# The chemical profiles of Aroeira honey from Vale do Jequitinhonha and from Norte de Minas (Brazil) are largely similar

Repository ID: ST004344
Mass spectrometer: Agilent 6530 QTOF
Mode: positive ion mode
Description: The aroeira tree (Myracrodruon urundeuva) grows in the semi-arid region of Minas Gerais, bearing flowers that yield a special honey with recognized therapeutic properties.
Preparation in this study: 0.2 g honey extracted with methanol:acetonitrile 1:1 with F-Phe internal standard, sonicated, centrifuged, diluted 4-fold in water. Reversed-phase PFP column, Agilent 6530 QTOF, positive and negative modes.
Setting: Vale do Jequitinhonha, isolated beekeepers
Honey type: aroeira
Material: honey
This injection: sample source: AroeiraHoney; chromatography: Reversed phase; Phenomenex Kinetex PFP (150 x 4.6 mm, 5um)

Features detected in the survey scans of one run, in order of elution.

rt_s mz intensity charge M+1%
364 112.955 1.7e3 - -
364 162.131 1.1e3 - -
364 310.127 1.0e3 - -
364 175.923 9.7e2 - -
364 150.947 9.7e2 - -
364 111.044 9.1e2 - -
365 414.270 1.3e3 - -
365 511.192 1.3e3 - -
365 108.914 9.3e2 - -
365 493.184 8.8e2 - -
366 154.975 1.0e3 - -
366 132.101 9.1e2 - -
366 311.141 8.8e2 - -
367 308.112 1.2e3 - -
367 108.081 1.1e3 - -
367 119.050 9.5e2 - -
367 135.045 1.6e3 - -
367 273.183 8.8e2 - -
368 180.101 2.1e3 - -
368 167.035 1.0e3 - -
369 140.957 1.4e3 - -
369 382.150 9.9e2 - -
369 136.062 1.5e3 - -
369 219.048 1.1e3 - -
369 174.992 9.9e2 - -
369 109.944 9.6e2 - -
370 490.193 3.1e3 1 25
370 129.102 1.0e3 - -
370 135.042 1.2e3 - -
370 265.024 9.8e2 - -
370 114.949 9.3e2 - -
371 150.078 9.7e2 - -
371 347.126 8.6e2 - -
371 365.133 1.6e3 - -
371 301.186 1.3e3 - -
371 124.040 1.2e3 - -
372 141.002 1.5e3 - -
372 353.301 1.0e3 - -
372 122.053 8.9e2 - -
372 315.157 1.2e3 - -
372 216.980 9.3e2 - -
373 194.118 3.2e3 - -
373 173.072 2.9e3 - -
373 309.122 1.0e3 - -
373 144.103 9.7e2 - -
373 107.049 1.3e3 - -
374 223.063 1.4e3 - -
374 445.796 1.1e3 - -
374 236.148 9.9e2 - -
374 161.060 1.4e3 - -
374 233.156 1.4e3 - -
374 166.086 1.3e3 - -
374 105.034 9.9e2 - -
375 246.112 3.3e3 - -
375 274.106 1.7e3 - -
375 365.107 1.4e3 - -
375 244.097 1.2e3 - -
375 280.119 9.6e2 - -
375 128.951 2.9e3 - -
375 351.122 2.0e3 1 37
375 124.964 1.0e3 - -
376 120.081 2.2e3 - -
376 220.098 1.4e3 - -
376 174.092 1.0e3 - -
376 232.099 1.2e3 - -
376 158.058 9.7e2 - -
376 136.989 8.8e2 - -
377 122.968 1.8e3 - -
377 136.986 1.1e3 - -
377 316.994 9.6e2 - -
377 116.929 9.4e2 - -
377 115.054 9.0e2 - -
377 132.081 2.7e3 - -
377 162.128 9.8e2 - -
378 323.126 1.5e3 - -
378 234.151 1.3e3 - -
378 116.933 1.5e3 - -
378 143.070 1.3e3 - -
378 126.968 1.2e3 - -
378 501.160 1.2e3 - -
378 174.990 9.8e2 - -
378 108.914 9.1e2 - -
379 207.031 1.2e3 - -
380 339.154 1.1e3 - -
380 329.174 1.0e3 - -
380 273.180 9.9e2 - -
380 234.148 1.2e3 - -
381 149.058 1.5e3 - -
381 115.038 9.2e2 - -
381 140.958 1.3e3 - -
382 311.075 1.2e3 - -
382 265.024 1.1e3 - -
383 207.034 1.1e3 - -
383 174.992 9.8e2 - -
383 134.943 1.5e3 - -
383 116.931 1.5e3 - -
383 140.986 8.8e2 - -
385 114.948 9.2e2 - -
385 120.954 2.2e3 - -
385 178.123 1.6e3 - -
